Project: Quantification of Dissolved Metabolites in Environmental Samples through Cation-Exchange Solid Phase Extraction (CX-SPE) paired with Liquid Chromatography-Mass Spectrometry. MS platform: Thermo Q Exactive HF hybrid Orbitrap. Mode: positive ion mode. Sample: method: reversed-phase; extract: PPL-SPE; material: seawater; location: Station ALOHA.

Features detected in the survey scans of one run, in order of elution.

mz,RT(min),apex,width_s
156.991,1.23,9.7e4,3
180.159,1.23,9.0e4,2
213.278,1.23,7.7e4,11
298.042,1.23,6.9e4,6
161.038,1.24,2.2e5,3
252.160,1.24,1.1e5,22
195.959,1.24,7.3e4,8
131.082,1.24,6.8e4,5
195.102,1.24,6.5e4,3
230.102,1.24,1.4e5,4
206.118,1.24,1.3e5,17
307.165,1.24,1.0e5,3
347.211,1.24,8.7e4,4
124.087,1.24,7.2e4,22
275.160,1.24,6.8e4,1
322.150,1.24,6.5e4,3
244.202,1.25,3.0e5,3
351.163,1.25,1.5e5,5
165.066,1.25,1.2e5,3
139.087,1.25,9.8e4,3
263.103,1.25,7.4e4,3
200.165,1.25,6.9e4,2
315.096,1.25,6.4e4,3
197.092,1.26,3.2e5,3
138.091,1.26,2.6e5,3
300.181,1.26,8.7e4,3
223.064,1.26,7.8e4,8
294.155,1.26,7.5e4,5
462.293,1.26,7.3e4,2
248.051,1.26,6.9e4,13
313.092,1.26,6.7e4,4
350.181,1.26,6.5e4,2
333.152,1.27,1.9e5,5
374.239,1.27,1.4e5,5
266.160,1.27,1.3e5,3
333.166,1.27,1.2e5,3
301.140,1.27,8.2e4,6
102.128,1.27,7.9e4,3
326.181,1.27,6.4e4,3
395.145,1.27,6.4e4,3
259.081,1.27,6.4e4,2
322.186,1.27,1.3e5,4
166.050,1.27,7.9e4,3
242.103,1.27,6.9e4,5
285.097,1.27,6.3e4,7
128.144,1.28,4.2e5,3
264.160,1.28,3.0e5,3
198.149,1.28,1.5e5,4
296.136,1.28,1.1e5,2
156.066,1.28,8.2e4,7
119.049,1.28,6.7e4,2
432.150,1.28,6.3e4,6
312.181,1.28,6.2e4,2
367.244,1.29,1.7e5,3
155.107,1.29,1.5e5,8
139.050,1.29,8.6e4,2
121.101,1.29,8.5e4,5
383.109,1.29,6.7e4,2
145.000,1.29,6.4e4,8
153.102,1.29,2.0e5,3
282.170,1.29,1.2e5,4
243.087,1.29,7.9e4,4
197.129,1.29,6.4e4,2
125.096,1.30,3.5e5,3
98.061,1.30,1.9e5,5
460.276,1.30,9.0e4,4
184.043,1.30,8.8e4,3
93.070,1.30,8.5e4,8
174.149,1.30,8.5e4,2
146.980,1.30,8.0e4,3
341.098,1.30,6.5e4,5
183.099,1.30,3.5e5,3
107.086,1.30,1.8e5,5
356.098,1.30,1.0e5,29
352.197,1.30,9.9e4,4
198.076,1.30,7.0e4,6
262.129,1.31,4.8e5,3
307.187,1.31,2.5e5,3
135.044,1.31,1.2e5,32
172.153,1.31,6.9e4,6
343.150,1.31,6.9e4,17
320.171,1.31,6.8e4,11
370.207,1.31,2.1e5,4
232.120,1.31,1.2e5,7
328.139,1.31,8.8e4,74
250.107,1.31,7.6e4,3
315.108,1.31,7.4e4,4
321.108,1.31,7.3e4,7
312.144,1.31,7.2e4,8
296.113,1.31,7.0e4,7
195.123,1.32,2.0e5,3
180.138,1.32,1.9e5,4
323.101,1.32,1.6e5,3
182.154,1.32,8.3e4,5
416.119,1.32,6.8e4,7
409.124,1.32,6.3e4,3
282.134,1.32,4.6e5,3
277.105,1.32,4.3e5,3
133.086,1.32,2.9e5,3
177.112,1.32,1.7e5,3
232.154,1.32,1.1e5,12
207.979,1.32,9.1e4,3
354.119,1.32,8.7e4,38
299.160,1.32,8.1e4,5
171.113,1.32,6.8e4,5
306.155,1.32,6.7e4,14
139.052,1.33,3.4e5,2
194.154,1.33,2.0e5,3
231.120,1.33,1.7e5,3
209.139,1.33,1.5e5,3
392.189,1.33,9.9e4,3
205.981,1.33,9.6e4,2
151.097,1.33,9.5e4,3
278.139,1.33,8.2e4,9
274.129,1.33,8.1e4,6
139.112,1.33,6.9e4,18
211.097,1.33,6.0e4,2
125.060,1.33,2.4e5,8
165.046,1.33,1.5e5,36
336.165,1.33,1.1e5,6
338.254,1.33,6.6e4,2
269.150,1.33,6.3e4,6
124.048,1.33,6.3e4,2
213.110,1.33,6.2e4,3
143.070,1.34,3.9e5,3
142.086,1.34,3.4e5,5
232.118,1.34,1.0e5,9
360.223,1.34,1.0e5,3
254.102,1.34,9.7e4,35
115.039,1.34,9.5e4,3
99.081,1.34,9.0e4,16
196.097,1.34,8.1e4,35
185.559,1.34,7.8e4,3
313.092,1.34,6.7e4,8
317.200,1.34,6.3e4,2
159.055,1.34,6.1e4,6
235.118,1.34,3.8e5,3
111.044,1.34,3.6e5,7
146.041,1.34,1.1e5,2
273.926,1.34,9.7e4,2
134.097,1.34,9.0e4,5
335.218,1.34,8.4e4,4
174.113,1.34,7.9e4,2
222.149,1.34,7.1e4,16
208.028,1.34,6.7e4,2
224.128,1.34,6.5e4,7
165.055,1.34,6.4e4,4
412.124,1.34,6.3e4,6
229.072,1.34,6.2e4,4
358.113,1.35,1.4e5,29
207.123,1.35,1.3e5,3
291.084,1.35,1.2e5,2
321.152,1.35,1.1e5,3
269.077,1.35,9.7e4,2
355.150,1.35,9.5e4,46
327.155,1.35,8.3e4,34
152.107,1.35,8.3e4,9
310.165,1.35,7.7e4,15
383.109,1.35,6.6e4,4
103.039,1.35,6.5e4,2
444.150,1.35,6.4e4,5
316.197,1.35,4.4e5,4
303.141,1.35,1.8e5,4
344.228,1.35,1.4e5,5
390.140,1.35,1.0e5,46
280.176,1.35,9.4e4,2
246.055,1.35,8.8e4,3
418.135,1.35,7.5e4,37
158.154,1.35,6.9e4,2
334.113,1.35,6.2e4,5
109.065,1.36,1.9e5,40
198.113,1.36,1.4e5,5
199.073,1.36,1.1e5,2
137.096,1.36,9.7e4,20
135.081,1.36,9.6e4,44
338.181,1.36,8.6e4,2
367.150,1.36,8.2e4,41
217.107,1.36,7.9e4,2
207.065,1.36,7.5e4,3
115.076,1.37,2.0e5,6
234.134,1.37,1.8e5,3
391.284,1.37,1.6e5,77
150.085,1.37,1.6e5,3
262.165,1.37,1.4e5,3
199.097,1.37,1.4e5,25
221.055,1.37,1.3e5,3
127.039,1.37,1.2e5,7
224.092,1.37,1.1e5,8
447.347,1.37,8.6e4,2
282.097,1.37,7.3e4,13
156.991,1.37,7.3e4,16
221.128,1.37,6.9e4,9
262.144,1.37,6.5e4,3
268.154,1.37,1.7e5,15
292.139,1.37,1.5e5,5
208.097,1.37,1.2e5,5
232.120,1.37,9.6e4,2
127.050,1.37,8.2e4,2
157.050,1.37,7.8e4,3
211.096,1.37,7.2e4,55
228.087,1.37,6.9e4,18
335.124,1.37,6.9e4,3
148.112,1.37,6.6e4,9
339.167,1.37,6.3e4,2
125.071,1.38,4.4e5,3
107.061,1.38,1.4e5,3
116.017,1.38,1.4e5,3
252.144,1.38,1.2e5,4
243.134,1.38,6.0e4,3
284.134,1.38,2.2e5,3
208.133,1.38,1.1e5,5
231.134,1.38,9.5e4,2
109.076,1.38,6.8e4,3
289.089,1.39,2.0e5,3
105.070,1.39,1.4e5,7
312.165,1.39,1.3e5,4
173.081,1.39,1.1e5,4
311.172,1.39,9.5e4,2
221.092,1.39,7.1e4,1
121.101,1.39,6.2e4,4
438.201,1.39,1.1e5,2
228.123,1.39,6.8e4,8
306.119,1.39,6.2e4,4
199.108,1.40,1.2e5,3
213.925,1.40,9.3e4,12
160.097,1.40,8.8e4,4
258.134,1.40,7.4e4,7
310.129,1.40,7.2e4,3
430.135,1.40,7.1e4,47
92.523,1.40,6.5e4,3
301.176,1.40,6.3e4,2
186.113,1.40,4.8e5,3
156.102,1.40,3.4e5,4
113.060,1.40,2.8e5,7
295.129,1.40,1.7e5,57
214.143,1.40,1.6e5,4
151.075,1.40,1.1e5,54
218.102,1.40,9.3e4,7
278.160,1.40,9.2e4,8
209.129,1.40,8.1e4,5
364.160,1.40,6.8e4,7
318.152,1.41,2.8e5,3
129.055,1.41,1.7e5,4
188.074,1.41,1.4e5,2
341.228,1.41,1.3e5,3
138.055,1.41,1.1e5,14
414.234,1.41,7.0e4,2
241.107,1.41,6.9e4,2
324.108,1.41,6.6e4,7
204.123,1.41,2.4e5,4
226.039,1.41,1.9e5,3
134.036,1.41,1.8e5,3
260.113,1.41,1.6e5,4
191.965,1.41,1.5e5,3
193.964,1.41,1.5e5,3
328.151,1.41,1.2e5,6
420.244,1.41,1.1e5,4
280.154,1.41,1.0e5,22
384.129,1.41,8.2e4,65
122.529,1.41,8.0e4,2
242.011,1.41,7.3e4,2
225.087,1.41,6.4e4,3
131.082,1.41,6.3e4,3
398.145,1.41,6.1e4,4
183.113,1.42,2.4e5,4
517.211,1.42,2.4e5,3
249.124,1.42,2.4e5,4
323.124,1.42,1.7e5,28
176.092,1.42,1.5e5,3
365.135,1.42,8.6e4,37
227.066,1.42,6.7e4,2
169.048,1.42,6.7e4,4
343.103,1.42,6.6e4,28
315.108,1.42,6.3e4,6
239.175,1.42,3.7e5,3
265.118,1.42,1.7e5,14
159.065,1.42,1.4e5,8
257.113,1.42,6.0e4,2
140.071,1.43,6.7e4,7
164.107,1.43,6.6e4,3
338.123,1.43,6.4e4,4
416.119,1.43,6.2e4,2
310.150,1.43,7.5e4,2
168.066,1.43,7.1e4,9
430.265,1.44,4.8e5,5
117.103,1.44,1.6e5,3
267.134,1.44,1.5e5,31
237.124,1.44,1.2e5,48
269.150,1.44,7.5e4,8
262.144,1.44,7.0e4,3
395.145,1.44,7.0e4,31
167.082,1.44,6.8e4,3
278.139,1.44,6.5e4,3
282.098,1.44,6.3e4,3
168.102,1.44,1.4e5,11
181.086,1.44,1.1e5,14
200.128,1.44,9.0e4,32
282.170,1.44,6.9e4,8
302.160,1.44,6.8e4,56
189.060,1.44,6.5e4,11
188.092,1.44,6.1e4,5
242.102,1.44,6.1e4,8
447.347,1.44,6.1e4,4
112.022,1.45,3.3e5,3
140.143,1.45,2.4e5,3
181.097,1.45,1.2e5,7
255.123,1.45,7.0e4,5
243.087,1.45,6.0e4,7
130.032,1.46,1.9e5,3
248.113,1.46,1.0e5,7
355.102,1.46,8.3e4,18
226.107,1.46,8.1e4,23
105.037,1.46,7.3e4,2
207.985,1.46,7.2e4,12
133.076,1.46,7.0e4,2
150.128,1.46,6.8e4,4
225.123,1.46,1.7e5,3
243.134,1.46,9.3e4,4
298.042,1.46,6.8e4,7
248.051,1.46,6.6e4,4
298.201,1.46,6.3e4,2
358.244,1.47,4.8e5,3
286.129,1.47,8.1e4,50
321.145,1.47,6.4e4,5
344.228,1.47,6.3e4,2
216.123,1.47,6.3e4,5
269.102,1.47,6.2e4,5
229.119,1.47,1.4e5,3
121.076,1.47,1.0e5,2
210.113,1.48,8.4e4,8
173.081,1.48,6.8e4,4
482.227,1.48,2.3e5,3
127.076,1.48,2.1e5,5
281.150,1.48,1.4e5,9
185.081,1.48,1.0e5,35
329.123,1.48,6.8e4,13
368.134,1.48,6.7e4,9
232.119,1.49,9.1e4,10
181.085,1.49,9.1e4,6
195.088,1.49,8.2e4,8
241.155,1.49,6.7e4,3
230.139,1.49,6.6e4,2
218.139,1.49,6.4e4,2
325.140,1.49,1.9e5,50
374.145,1.49,1.3e5,45
327.108,1.49,1.1e5,40
171.065,1.49,9.3e4,25
316.139,1.49,8.8e4,51
430.171,1.49,7.6e4,67
339.108,1.49,7.2e4,61
348.165,1.49,6.6e4,26
248.149,1.49,6.5e4,3
402.140,1.50,1.1e5,54
193.061,1.50,9.8e4,3
290.160,1.50,9.0e4,32
298.129,1.50,8.2e4,43
411.140,1.50,7.8e4,18
296.113,1.50,7.7e4,25
313.092,1.50,7.4e4,10
156.066,1.50,6.7e4,2
175.971,1.50,9.1e4,3
306.191,1.50,8.9e4,3
256.154,1.50,7.5e4,4
229.976,1.50,7.1e4,2
344.192,1.51,3.9e5,3
292.154,1.51,1.0e5,14
177.969,1.51,9.4e4,3
404.155,1.51,9.3e4,47
388.160,1.51,9.2e4,69
414.140,1.51,8.7e4,53
155.994,1.51,7.6e4,20
240.087,1.51,6.6e4,3
315.096,1.51,6.4e4,8
180.066,1.51,6.3e4,2
298.092,1.51,6.0e4,10
266.175,1.51,1.7e5,4
262.129,1.51,1.5e5,4
344.134,1.51,1.2e5,51
349.147,1.51,1.1e5,3
327.165,1.51,9.0e4,3
285.097,1.51,8.0e4,29
311.113,1.51,7.7e4,68
230.102,1.51,7.0e4,11
324.181,1.51,6.5e4,10
227.979,1.51,6.3e4,2
418.171,1.51,6.2e4,72
372.223,1.52,1.7e5,6
264.123,1.52,1.1e5,7
292.139,1.52,1.0e5,4
188.966,1.52,1.0e5,2
190.964,1.52,9.8e4,2
307.187,1.52,9.7e4,3
332.170,1.52,7.7e4,30
274.129,1.52,6.9e4,14
228.123,1.52,6.7e4,7
213.112,1.52,6.5e4,2
280.118,1.52,6.3e4,3
264.160,1.52,6.3e4,13
297.097,1.52,6.0e4,5
170.027,1.52,2.7e5,4
